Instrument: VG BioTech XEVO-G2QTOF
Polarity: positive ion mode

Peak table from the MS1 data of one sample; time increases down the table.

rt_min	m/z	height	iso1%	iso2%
2.13	301.148	7.1e2	-	-
2.14	138.091	7.3e2	-	-
2.14	532.205	7.2e2	-	-
2.15	345.144	1.1e3	21	-
2.15	139.040	4.7e2	-	-
2.15	190.107	7.6e2	-	-
2.16	302.069	8.5e2	-	-
2.16	144.101	5.6e2	19	-
2.16	150.072	6.5e2	-	-
2.16	370.244	8.8e2	-	-
2.16	532.207	7.4e2	-	-
2.17	157.048	4.8e2	-	-
2.17	356.104	5.2e2	-	-
2.18	321.091	1.3e3	-	-
2.18	328.196	6.3e2	-	-
2.18	321.096	1.0e3	-	-
2.19	130.966	8.3e2	-	-
2.19	139.038	1.2e3	-	-
2.19	151.076	5.1e2	-	-
2.19	182.984	4.8e2	-	-
2.19	193.070	1.4e3	-	-
2.20	252.145	6.4e2	-	-
2.20	186.957	6.4e2	-	-
2.20	225.086	5.7e2	-	-
2.21	532.208	4.6e2	-	-
2.21	371.142	6.1e2	-	-
2.21	247.129	8.6e2	-	-
2.21	368.100	1.6e3	-	-
2.22	385.082	7.7e2	-	-
2.22	190.144	5.8e2	-	-
2.22	206.048	5.9e2	-	-
2.23	252.142	6.7e2	-	-
2.23	135.045	6.3e2	-	-
2.24	168.074	4.7e2	-	-
2.24	135.043	8.4e2	-	-
2.24	382.034	6.8e2	-	-
2.24	250.190	5.6e2	-	-
2.24	153.054	5.5e2	-	-
2.25	151.075	7.9e2	-	-
2.25	250.193	5.2e2	-	-
2.25	147.043	8.3e2	-	-
2.25	209.093	6.7e2	-	-
2.25	145.049	4.7e2	-	-
2.26	127.039	1.3e3	-	-
2.26	138.055	5.4e2	-	-
2.26	149.059	1.0e3	-	-
2.26	311.113	6.6e2	-	-
2.27	192.065	4.8e2	-	-
2.27	289.092	9.0e2	-	-
2.27	512.213	8.5e2	-	-
2.27	131.049	5.2e2	-	-
2.27	168.072	5.0e2	-	-
2.27	121.084	7.2e2	-	-
2.27	138.091	7.0e2	-	-
2.28	121.065	9.6e2	-	-
2.28	181.087	7.6e2	-	-
2.29	385.094	7.5e2	-	-
2.29	181.072	4.7e2	-	-
2.29	158.071	1.5e3	23	-
2.29	542.224	1.5e3	-	-
2.29	474.107	6.2e2	-	-
2.30	182.117	8.6e2	-	-
2.30	130.968	6.8e2	-	-
2.30	347.147	5.4e2	-	-
2.31	341.123	4.8e2	27	-
2.32	127.075	4.6e2	-	-
2.32	181.085	1.2e3	-	-
2.32	182.985	4.8e2	-	-
2.32	367.150	4.8e2	-	-
2.32	412.046	6.1e2	-	-
2.33	188.037	7.5e2	-	-
2.33	394.176	4.7e2	-	-
2.33	422.205	6.9e2	-	-
2.33	250.192	1.1e3	-	-
2.34	416.103	6.7e2	-	-
2.34	110.020	5.0e2	-	-
2.34	256.156	7.8e2	-	-
2.35	210.112	1.3e3	-	-
2.35	183.065	9.3e2	-	-
2.36	356.155	1.0e3	-	-
2.36	164.070	7.0e2	-	-
2.36	337.139	5.6e2	-	-
2.37	227.103	7.7e2	15	-
2.37	415.099	8.7e2	-	-
2.37	384.117	6.4e2	-	-
2.39	320.170	1.6e3	-	-
2.40	261.181	5.6e2	25	-
2.40	385.110	5.1e2	-	-
2.40	331.078	4.8e2	-	-
2.40	532.208	9.6e2	-	-
2.41	331.084	4.8e2	-	-
2.41	306.155	9.9e2	14	-
2.41	169.049	7.7e2	-	-
2.41	113.059	5.4e2	-	-
2.42	369.997	7.4e2	31	-
2.42	256.154	7.4e2	18	-
2.42	137.023	7.9e2	-	-
2.42	532.212	5.9e2	-	-
2.42	370.002	5.7e2	-	-
2.43	138.054	5.6e2	-	-
